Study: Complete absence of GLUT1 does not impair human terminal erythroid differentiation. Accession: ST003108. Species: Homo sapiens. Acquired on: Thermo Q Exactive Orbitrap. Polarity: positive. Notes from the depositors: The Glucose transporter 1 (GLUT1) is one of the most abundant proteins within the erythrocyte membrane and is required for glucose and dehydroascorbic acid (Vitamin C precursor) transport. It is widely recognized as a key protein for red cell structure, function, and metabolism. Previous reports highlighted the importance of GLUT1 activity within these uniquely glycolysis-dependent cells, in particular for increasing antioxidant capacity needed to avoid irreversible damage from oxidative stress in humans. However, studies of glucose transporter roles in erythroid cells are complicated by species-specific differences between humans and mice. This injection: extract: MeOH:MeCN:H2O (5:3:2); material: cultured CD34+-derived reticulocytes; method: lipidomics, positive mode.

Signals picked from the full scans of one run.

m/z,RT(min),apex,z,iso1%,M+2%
410.3259,4.16,3.0e4,-,-,-
293.2109,4.16,2.8e4,-,-,-
237.2212,4.16,2.2e4,-,-,-
173.0961,4.18,8.7e4,-,-,-
156.1577,4.18,7.1e4,-,-,-
171.1016,4.18,6.8e4,-,-,-
193.1224,4.18,6.0e4,-,-,-
155.1067,4.18,5.6e4,-,-,-
449.2728,4.18,5.2e4,-,-,-
248.0505,4.18,4.9e4,-,-,-
223.1329,4.18,4.6e4,-,-,-
139.1118,4.18,4.2e4,-,-,-
387.1804,4.18,3.5e4,-,-,-
186.1125,4.18,3.5e4,-,-,-
227.0833,4.18,3.4e4,-,-,-
187.0965,4.18,3.4e4,-,-,-
183.1381,4.18,3.1e4,-,-,-
216.1232,4.18,3.1e4,-,-,-
151.0754,4.18,3.0e4,-,-,-
163.1481,4.18,2.8e4,-,-,-
161.1325,4.18,2.6e4,-,-,-
270.1700,4.18,2.6e4,-,-,-
192.1382,4.18,2.2e4,-,-,-
341.1748,4.20,9.3e4,-,-,-
378.1994,4.20,9.0e4,-,-,-
239.2248,4.20,8.3e4,-,-,-
334.1860,4.20,8.2e4,-,-,-
360.2083,4.20,7.8e4,-,-,-
480.3224,4.20,5.4e4,-,-,-
241.1434,4.20,4.6e4,-,-,-
237.1486,4.20,4.2e4,-,-,-
167.0704,4.20,3.4e4,-,-,-
200.1282,4.20,3.3e4,-,-,-
229.1072,4.20,2.7e4,-,-,-
283.1167,4.20,2.5e4,-,-,-
254.1387,4.20,2.4e4,-,-,-
329.1592,4.20,2.4e4,-,-,-
273.1330,4.20,2.2e4,-,-,-
277.2162,4.20,2.2e4,-,-,-
265.2526,4.20,2.2e4,-,-,-
269.1383,4.22,3.7e4,-,-,-
281.2475,4.22,3.4e4,-,-,-
448.2540,4.22,2.9e4,-,-,-
282.1699,4.22,2.4e4,-,-,-
267.2319,4.22,2.2e4,-,-,-
430.2590,4.24,6.1e4,-,-,-
295.2268,4.24,3.5e4,-,-,-
171.0652,4.24,3.4e4,-,-,-
399.2492,4.24,2.7e4,-,-,-
172.0968,4.24,2.3e4,-,-,-
420.2460,4.27,1.1e5,-,-,-
299.1642,4.27,9.0e4,-,-,-
211.1329,4.27,7.0e4,-,-,-
490.3165,4.27,5.0e4,-,-,-
269.1747,4.27,4.9e4,-,-,-
198.1853,4.27,4.4e4,-,-,-
199.0965,4.27,4.3e4,-,-,-
156.1384,4.27,4.3e4,-,-,-
225.1485,4.27,4.0e4,-,-,-
299.2581,4.27,3.9e4,-,-,-
151.1118,4.27,3.7e4,-,-,-
531.2723,4.27,3.6e4,-,-,-
299.1495,4.27,3.3e4,-,-,-
255.1228,4.27,3.3e4,-,-,-
253.2162,4.27,3.1e4,-,-,-
404.2279,4.27,3.1e4,-,-,-
211.0966,4.27,3.0e4,-,-,-
195.1857,4.27,3.0e4,-,-,-
243.1592,4.27,2.8e4,-,-,-
151.0966,4.27,2.8e4,-,-,-
165.1275,4.27,2.7e4,-,-,-
234.1336,4.27,2.6e4,-,-,-
145.1335,4.27,2.5e4,-,-,-
159.0417,4.27,2.3e4,-,-,-
342.1784,4.27,2.2e4,-,-,-
642.3424,4.29,8.0e4,-,-,-
198.1489,4.29,5.8e4,-,-,-
336.2016,4.29,5.1e4,-,-,-
221.1173,4.29,4.5e4,-,-,-
284.1857,4.29,4.4e4,-,-,-
158.1540,4.29,4.3e4,-,-,-
223.0967,4.29,4.2e4,-,-,-
226.1801,4.29,3.5e4,-,-,-
179.1431,4.29,3.2e4,-,-,-
281.1382,4.29,3.0e4,-,-,-
307.1903,4.29,2.9e4,-,-,-
391.3050,4.29,2.9e4,-,-,-
175.9853,4.29,2.6e4,-,-,-
236.1644,4.29,2.3e4,-,-,-
318.1911,4.31,5.4e4,-,-,-
215.1280,4.31,5.2e4,-,-,-
220.1696,4.31,4.0e4,-,-,-
194.1540,4.31,3.2e4,-,-,-
439.1883,4.31,2.9e4,-,-,-
155.0702,4.31,2.8e4,-,-,-
397.1411,4.33,8.4e4,-,-,-
457.1987,4.33,5.6e4,-,-,-
283.1540,4.33,4.8e4,-,-,-
311.1853,4.33,4.0e4,-,-,-
379.1306,4.33,3.6e4,-,-,-
